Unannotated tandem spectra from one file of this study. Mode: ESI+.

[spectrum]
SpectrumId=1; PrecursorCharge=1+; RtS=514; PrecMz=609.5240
ProductMz I
95.086    100
426.180   92
67.054    82
109.101   81
244.175   77
131.048   66
82.061    61

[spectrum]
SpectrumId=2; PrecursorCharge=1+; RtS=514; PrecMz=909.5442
ProductMz I
286.990   100
909.535   90
632.564   71
682.261   16

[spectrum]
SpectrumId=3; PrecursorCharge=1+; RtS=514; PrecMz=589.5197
ProductMz I
589.513   100
81.070    22
542.237   17
97.101    16
83.086    14
507.297   14
376.444   14
123.117   12

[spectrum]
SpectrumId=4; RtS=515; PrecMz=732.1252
ProductMz I
184.073   100
185.077   5

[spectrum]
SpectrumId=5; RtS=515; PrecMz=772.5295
ProductMz I
184.073   100

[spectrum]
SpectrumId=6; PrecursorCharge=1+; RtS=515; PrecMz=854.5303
ProductMz I
756.550   100
697.481   55
146.982   54
573.482   50
86.096    13
551.502   10
644.080   10
369.205   9
456.682   8
95.921    7

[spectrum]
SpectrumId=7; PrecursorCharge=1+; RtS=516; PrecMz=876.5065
ProductMz I
756.550   100
697.473   38
146.982   38
573.484   28
397.654   7
344.091   7
75.996    6
71.995    5

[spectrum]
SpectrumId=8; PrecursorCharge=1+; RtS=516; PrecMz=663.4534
ProductMz I
495.267   100
551.327   83
607.388   50
538.449   14
501.979   12
467.057   12
85.079    10
453.882   10
290.214   10
343.426   10

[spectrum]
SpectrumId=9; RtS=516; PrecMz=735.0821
ProductMz I
184.073   100
185.077   4

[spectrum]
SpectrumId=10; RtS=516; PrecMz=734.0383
ProductMz I
184.073   100

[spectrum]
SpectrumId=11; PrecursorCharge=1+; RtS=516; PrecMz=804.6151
ProductMz I
184.074   100
683.736   5
549.999   5

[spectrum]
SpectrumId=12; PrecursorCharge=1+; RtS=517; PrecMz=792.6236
ProductMz I
184.073   100
607.557   43
734.569   10
606.555   8
605.553   6
651.532   4

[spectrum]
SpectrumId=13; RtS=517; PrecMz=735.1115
ProductMz I
184.073   100
185.077   5

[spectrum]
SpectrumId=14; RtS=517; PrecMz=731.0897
ProductMz I
184.073   100

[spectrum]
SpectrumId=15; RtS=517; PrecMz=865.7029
ProductMz I
184.073   100
605.549   65
734.561   6
313.682   4

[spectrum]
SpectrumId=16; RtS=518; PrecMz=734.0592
ProductMz I
184.073   100

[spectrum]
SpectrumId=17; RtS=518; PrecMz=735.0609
ProductMz I
184.073   100
185.077   4

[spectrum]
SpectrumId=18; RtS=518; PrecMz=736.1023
ProductMz I
184.073   100
185.077   16

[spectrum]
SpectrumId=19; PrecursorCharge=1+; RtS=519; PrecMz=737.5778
ProductMz I
184.073   100
185.077   37
186.078   28
737.578   4

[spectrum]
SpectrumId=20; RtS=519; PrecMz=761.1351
ProductMz I
184.073   100
185.077   5

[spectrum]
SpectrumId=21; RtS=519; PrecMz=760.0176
ProductMz I
184.073   100

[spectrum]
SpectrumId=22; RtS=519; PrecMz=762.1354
ProductMz I
184.073   100
185.077   17

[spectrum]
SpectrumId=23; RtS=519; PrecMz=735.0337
ProductMz I
184.073   100

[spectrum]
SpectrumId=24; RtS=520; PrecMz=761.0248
ProductMz I
184.073   100

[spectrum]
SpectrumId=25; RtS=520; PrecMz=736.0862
ProductMz I
184.073   100
185.077   17

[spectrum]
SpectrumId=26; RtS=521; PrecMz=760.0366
ProductMz I
184.073   100

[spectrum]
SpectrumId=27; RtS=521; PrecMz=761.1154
ProductMz I
184.073   100
185.077   6

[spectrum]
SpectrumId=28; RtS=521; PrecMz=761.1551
ProductMz I
184.073   100

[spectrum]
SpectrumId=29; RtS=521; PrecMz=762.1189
ProductMz I
184.073   100
185.077   16

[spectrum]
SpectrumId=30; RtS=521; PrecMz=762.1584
ProductMz I
184.073   100
185.077   16

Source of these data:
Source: Homo sapiens
Mass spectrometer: Thermo Q Exactive Orbitrap
Study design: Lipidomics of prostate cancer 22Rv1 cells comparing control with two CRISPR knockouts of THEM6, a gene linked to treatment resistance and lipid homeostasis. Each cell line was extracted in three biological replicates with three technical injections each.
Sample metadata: strain: 22Rv1; genotype: THEM6 knockout 1 (CRISPR); material: prostate cancer cells; extract: butanol-methanol 1:1; condition: 22rv1_T6_KO1
Dataset: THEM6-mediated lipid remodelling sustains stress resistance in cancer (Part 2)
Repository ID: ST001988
